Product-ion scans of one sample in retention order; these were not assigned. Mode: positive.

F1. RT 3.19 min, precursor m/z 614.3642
101.063:0.490 147.107:0.407
186.127:0.421 211.141:0.627
229.152:0.607 260.100:0.407
268.770:0.407 308.196:0.441
310.168:1.000 369.172:0.469
373.148:0.448 382.126:0.448
393.673:0.490 407.220:0.896
425.045:0.524 454.670:0.483
467.705:0.538 545.172:0.435
559.748:0.427 561.265:0.524
603.186:0.427 610.847:0.407

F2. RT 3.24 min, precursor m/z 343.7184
98.042:0.563 98.948:0.527
127.070:0.536 132.096:0.718
143.120:0.591 181.089:0.727
198.133:0.545 201.115:0.927
207.156:0.545 211.147:0.627
233.161:0.555 237.020:0.646
240.106:0.563 249.151:0.627
253.162:0.700 268.099:0.536
270.193:0.854 299.216:0.800
310.189:0.718 321.693:0.536
327.206:1.000 340.124:0.573

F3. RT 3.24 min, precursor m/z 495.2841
116.064:0.496 129.093:1.000
171.071:0.683 173.123:0.593
199.071:0.992 217.075:0.683
253.121:0.496 261.152:0.634
279.166:0.561 312.163:0.724
326.676:0.521 393.169:0.488
393.240:0.626 403.691:0.496
406.687:0.512 434.199:0.561
436.532:0.602 455.273:0.577
460.129:0.561 489.233:0.480
492.242:0.569 493.231:0.561

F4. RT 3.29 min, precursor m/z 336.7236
102.049:0.790 110.065:0.464
111.108:0.391 113.065:0.406
120.071:0.406 129.095:0.783
143.113:1.000 147.120:0.420
175.821:0.391 179.108:0.486
205.128:0.413 207.090:0.391
215.132:0.768 225.975:0.457
226.157:0.406 242.104:0.377
243.127:0.391 243.173:0.384
255.153:0.442 260.194:0.790
318.902:0.391 320.075:0.398

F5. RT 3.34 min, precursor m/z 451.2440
118.077:0.239 143.110:0.339
173.124:1.000 174.124:0.249
183.145:0.375 196.114:0.162
201.116:0.373 205.127:0.784
219.141:0.234 229.155:0.229
240.088:0.396 243.125:0.195
259.149:0.247 264.152:0.195
267.097:0.244 276.110:0.355
285.109:0.648 306.128:0.165
351.698:0.180 357.213:0.198
419.239:0.229 429.177:0.275

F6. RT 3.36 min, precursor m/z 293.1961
110.064:0.292 126.059:0.281
143.107:0.255 156.134:0.250
192.917:0.271 193.116:0.339
194.082:0.271 194.121:0.344
194.934:0.281 195.118:0.333
203.127:0.312 210.991:0.302
212.089:1.000 213.097:0.250
230.099:0.859 231.100:0.255
247.148:0.297 247.283:0.323
248.110:0.453 252.102:0.281
275.124:0.292 283.173:0.255

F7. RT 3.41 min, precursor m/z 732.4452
129.095:0.127 137.912:0.127
199.172:0.158 212.098:0.138
217.077:0.127 217.112:0.136
256.165:0.129 267.275:0.136
268.164:0.127 297.189:0.292
314.169:0.178 325.185:0.588
326.189:0.129 391.217:0.132
438.273:0.261 456.215:0.138
506.258:1.000 507.265:0.171
544.313:0.129 557.726:0.127
653.170:0.132 664.799:0.145

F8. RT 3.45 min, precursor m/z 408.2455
63.907:0.347 129.096:0.791
169.127:0.510 171.107:0.306
186.117:0.275 200.131:0.337
247.070:0.571 265.159:0.275
266.755:0.275 281.147:0.322
288.703:0.393 295.962:0.291
311.158:0.296 325.196:0.275
326.168:1.000 327.172:0.291
330.161:0.281 357.208:0.281
366.183:0.311 367.226:0.367
382.705:0.352 396.156:0.281

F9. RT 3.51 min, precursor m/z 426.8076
99.089:0.107 115.079:0.151
120.073:0.149 127.079:0.107
129.095:0.167 155.077:0.106
199.175:1.000 200.179:0.149
226.150:0.482 227.169:0.444
231.163:0.141 283.172:0.444
284.178:0.163 289.120:0.109
310.169:0.106 319.023:0.103
325.214:0.317 354.252:0.168
369.185:0.120 382.240:0.414
395.712:0.099 396.260:0.276

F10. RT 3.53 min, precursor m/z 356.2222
100.067:0.451 102.049:0.692
110.066:0.474 111.083:0.361
120.071:0.338 129.056:0.414
130.057:0.338 132.096:0.406
173.128:0.376 174.184:0.414
197.121:1.000 206.184:0.353
224.178:0.346 230.085:0.526
239.083:0.534 245.132:0.436
277.129:0.353 283.139:0.421
287.077:0.384 310.867:0.391
315.059:0.421 339.216:0.526

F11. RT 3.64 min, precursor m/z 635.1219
103.051:0.503 120.063:0.464
120.073:0.490 155.040:0.373
208.094:0.458 228.173:0.516
255.958:0.386 260.139:0.425
274.118:0.366 316.182:1.000
376.189:0.405 388.197:0.366
400.217:0.405 463.259:0.529
510.745:0.438 520.249:0.405
536.225:0.425 572.344:0.386
577.022:0.366 632.710:0.386
633.215:0.418 633.372:0.484

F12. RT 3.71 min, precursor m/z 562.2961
136.068:0.225 223.102:0.379
231.165:0.258 251.102:0.381
270.106:0.184 287.133:0.210
306.146:0.169 336.103:0.202
338.215:0.197 352.144:0.245
380.143:0.222 419.224:0.331
420.232:0.212 432.700:0.174
447.221:0.318 465.231:1.000
466.227:0.444 542.250:0.172
544.279:0.227 545.286:0.179
548.227:0.189 559.988:0.174

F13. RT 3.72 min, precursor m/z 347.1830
115.079:0.676 119.975:0.779
127.079:0.735 130.010:0.779
130.062:0.897 133.081:0.941
142.083:0.794 155.072:0.735
157.093:0.647 217.077:0.721
229.111:0.721 243.108:0.750
245.187:0.824 251.130:0.838
276.166:0.941 289.153:0.868
291.836:0.941 292.155:0.706
294.175:0.735 298.673:1.000
303.087:0.868 338.171:0.765

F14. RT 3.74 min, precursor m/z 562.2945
129.002:0.646 136.082:0.798
147.037:0.671 157.090:0.810
165.095:0.696 187.083:0.911
217.080:0.646 219.137:0.785
223.100:1.000 247.120:0.747
251.102:0.747 254.150:0.646
263.135:0.658 270.152:0.798
284.141:0.658 288.927:0.646
306.041:0.962 344.194:0.810
396.679:0.646 403.236:0.798
421.251:0.810 495.244:0.873

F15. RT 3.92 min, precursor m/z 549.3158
173.085:0.347 173.128:0.259
187.135:0.504 201.122:0.449
230.110:1.000 266.083:0.273
280.178:0.375 302.208:0.282
360.177:0.421 417.234:0.269
441.209:0.403 445.242:0.282
450.754:0.287 458.243:0.264
472.250:0.310 474.249:0.343
486.254:0.264 492.243:0.319
502.822:0.273 510.244:0.269
527.275:0.380 529.241:0.292

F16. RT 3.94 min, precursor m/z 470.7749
168.084:0.375 173.084:0.403
173.124:0.562 186.008:0.403
227.184:0.451 234.119:0.382
241.099:0.410 254.160:1.000
259.148:0.403 294.139:0.361
303.059:0.382 312.158:0.618
322.193:0.403 330.163:0.389
342.204:0.417 383.426:0.375
395.190:0.549 397.244:0.611
401.221:0.583 419.232:0.660
464.274:0.382 468.726:0.368

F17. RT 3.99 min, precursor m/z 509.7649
116.067:0.200 143.110:0.570
159.083:0.330 181.001:0.223
187.101:0.203 199.067:0.203
199.924:0.207 233.145:0.223
245.185:0.207 284.178:0.217
300.150:0.203 330.163:1.000
330.203:0.223 331.168:0.287
368.207:0.300 386.226:0.300
395.982:0.240 410.713:0.230
427.201:0.233 433.727:0.207
440.213:0.217 489.752:0.233

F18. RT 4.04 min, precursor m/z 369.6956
99.035:0.299 110.068:0.389
135.106:0.323 140.098:0.359
175.138:0.281 262.109:0.293
263.136:0.341 271.143:0.275
290.135:0.353 295.165:0.275
296.123:0.365 297.148:0.623
298.171:0.389 312.668:0.347
320.148:1.000 321.800:0.347
325.167:0.335 339.177:0.323
340.670:0.293 352.975:0.383
367.234:0.335 368.180:0.646

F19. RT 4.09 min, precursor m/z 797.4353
169.130:0.439 170.130:0.278
197.125:0.500 215.132:0.272
305.905:0.294 312.222:0.267
313.186:0.294 316.122:0.289
359.171:0.272 406.739:0.294
415.772:0.339 433.192:0.267
438.196:0.306 482.239:0.355
486.234:1.000 490.232:0.289
549.822:0.289 560.703:0.383
583.275:0.283 640.041:0.311
648.257:0.300 672.283:0.306

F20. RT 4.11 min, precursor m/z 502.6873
129.086:0.500 139.092:0.602
146.100:0.551 147.069:0.500
158.108:0.939 203.144:0.571
215.083:0.500 215.144:0.531
275.146:0.643 280.108:0.633
358.160:0.725 370.168:0.531
399.123:0.500 427.188:0.510
432.243:0.561 433.176:0.673
475.345:0.633 484.710:0.694
492.724:0.521 493.219:0.561
494.231:0.500 500.294:1.000

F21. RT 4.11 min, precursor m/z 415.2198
69.017:0.297 87.122:0.361
87.981:0.310 91.049:0.354
93.073:0.411 107.078:0.392
114.138:0.342 119.081:1.000
125.100:0.316 133.082:0.443
135.077:0.583 147.061:0.405
210.125:0.304 215.132:0.367
261.012:0.418 262.164:0.323
291.136:0.443 299.106:0.335
301.986:0.348 310.127:0.297
320.122:0.367 345.654:0.374

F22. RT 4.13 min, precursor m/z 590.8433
117.079:0.328 158.089:0.362
174.203:0.339 187.068:0.328
201.122:0.351 221.138:0.419
228.131:0.368 229.147:1.000
315.214:0.287 417.738:0.396
437.185:0.281 438.196:0.281
480.297:0.351 492.269:0.316
517.806:0.287 534.812:0.322
538.804:0.305 546.637:0.374
551.779:0.299 566.163:0.310
572.062:0.310 588.341:0.281

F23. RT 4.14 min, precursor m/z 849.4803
205.117:0.271 229.147:0.219
233.140:0.276 319.958:0.240
339.211:0.250 369.812:0.229
437.193:1.000 438.051:0.224
438.180:0.234 438.215:0.229
439.199:0.359 447.154:0.271
492.865:0.292 536.391:0.344
565.761:0.219 608.833:0.266
613.323:0.240 682.796:0.266
721.840:0.245 738.733:0.318
763.860:0.250 815.484:0.245

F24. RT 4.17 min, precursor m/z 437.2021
119.079:0.504 127.082:0.468
144.016:0.615 164.913:0.468
196.962:0.551 241.170:0.532
254.922:0.514 255.122:0.523
264.117:0.578 269.152:0.587
303.115:0.551 309.143:0.624
315.161:0.541 317.075:0.477
324.228:0.578 339.174:0.486
353.678:0.523 368.841:0.560
380.230:1.000 391.276:0.496
429.173:0.477 432.269:0.541

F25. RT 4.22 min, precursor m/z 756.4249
129.982:0.376 173.124:0.324
183.129:0.306 201.116:0.468
267.702:0.306 340.275:0.705
342.329:0.335 351.198:0.474
351.702:0.601 381.772:0.306
432.718:0.410 433.225:0.538
589.297:0.330 627.695:0.335
631.334:0.330 645.343:0.318
674.488:0.306 684.372:0.306
701.380:0.913 702.391:1.000
706.771:0.324 727.372:0.370

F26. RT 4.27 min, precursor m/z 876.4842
187.102:1.000 188.109:0.235
350.164:0.525 437.197:0.281
437.738:0.240 454.186:0.180
666.441:0.212 673.754:0.207
687.884:0.253 701.878:0.203
702.393:0.189 709.725:0.212
727.769:0.189 757.713:0.253
777.268:0.189 783.421:0.175
783.909:0.226 789.401:0.217
816.114:0.207 838.442:0.175
874.563:0.175 876.473:0.281

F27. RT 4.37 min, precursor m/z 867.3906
104.102:0.125 157.125:0.134
213.085:0.092 216.093:0.099
244.086:0.115 257.156:0.127
373.794:0.111 412.238:0.092
437.182:0.118 437.272:0.134
451.198:0.127 453.165:1.000
453.987:0.120 454.173:0.315
455.155:0.160 616.263:0.106
626.414:0.104 631.833:0.125
694.123:0.120 707.739:0.118
737.408:0.106 845.479:0.118

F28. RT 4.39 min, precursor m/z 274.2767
44.917:0.286 100.097:0.527
102.084:0.604 106.088:0.637
107.081:0.758 109.874:0.417
130.082:0.604 137.028:0.363
149.059:0.472 167.988:0.494
179.870:0.583 217.887:0.527
222.911:0.450 224.095:0.549
231.930:0.615 256.252:1.000
257.252:0.406 272.268:0.406
274.273:0.450

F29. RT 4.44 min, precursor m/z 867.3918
153.091:0.087 187.139:0.083
189.043:0.102 213.940:0.093
232.127:0.104 341.185:0.115
358.819:0.085 397.650:0.128
437.193:0.124 440.194:0.102
453.165:1.000 454.172:0.263
454.220:0.081 455.162:0.154
513.289:0.094 557.289:0.078
573.200:0.102 642.077:0.080
657.836:0.081 666.256:0.089
687.248:0.093 736.334:0.085

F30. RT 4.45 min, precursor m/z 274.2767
102.082:1.000 104.065:0.301
106.079:0.750 107.074:0.360
115.995:0.257 123.074:0.213
123.105:0.331 134.038:0.382
137.126:0.529 158.007:0.220
158.147:0.426 162.896:0.397
171.042:0.279 205.932:0.360
210.214:0.220 212.231:0.309
231.251:0.360 235.158:0.382
256.143:0.338 256.262:0.699
272.206:0.375 272.291:0.389

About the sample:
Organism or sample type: Homo sapiens
Acquired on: maXis
Preparation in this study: Sputum extracted sequentially with ethyl acetate then methanol, dried, redissolved in methanol; Bruker maXis qTOF, water/acetonitrile gradient with 0.1% formic acid, positive mode data-dependent MS/MS.
Sample: clinical group: cystic fibrosis; material: sputum; extract: ethyl acetate then methanol
Title: Old Sputum Longitudinal
Keywords: CF sputum
Accession: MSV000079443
